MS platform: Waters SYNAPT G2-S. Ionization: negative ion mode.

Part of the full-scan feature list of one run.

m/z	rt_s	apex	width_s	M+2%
254.916	24	3.0e2	11	-
152.917	26	4.7e2	4	-
254.918	28	2.4e2	11	-
145.098	37	1.2e3	6	-
217.119	37	1.0e3	4	-
164.056	37	5.8e2	7	-
112.985	38	2.7e3	4	-
215.032	38	2.4e3	4	-
148.949	38	1.6e3	6	-
128.958	38	8.3e2	5	-
165.040	39	3.1e3	5	-
135.029	39	3.0e3	4	-
221.067	39	8.0e2	4	-
217.029	39	7.5e2	4	-
212.023	39	7.2e2	10	-
209.066	40	3.3e3	3	-
665.215	40	3.2e3	4	-
191.055	40	3.2e3	4	-
451.112	40	3.2e3	3	-
152.002	40	2.9e3	3	-
351.057	40	2.6e3	4	-
300.039	40	1.6e3	3	-
711.220	40	1.6e3	4	-
835.282	40	1.1e3	5	-
182.012	40	1.0e3	4	-
185.057	40	8.2e2	4	-
281.086	40	7.5e2	4	-
117.019	41	3.0e3	4	-
503.161	41	3.0e3	4	-
144.030	41	2.8e3	4	-
701.191	41	2.6e3	5	-
763.189	41	2.4e3	3	-
549.166	41	2.2e3	4	-
119.034	41	1.5e3	7	-
703.190	41	1.2e3	5	-
628.177	41	1.1e3	5	-
175.013	41	7.2e2	11	-
154.062	41	5.2e2	6	-
298.023	41	4.5e2	7	-
141.019	41	3.5e2	4	-
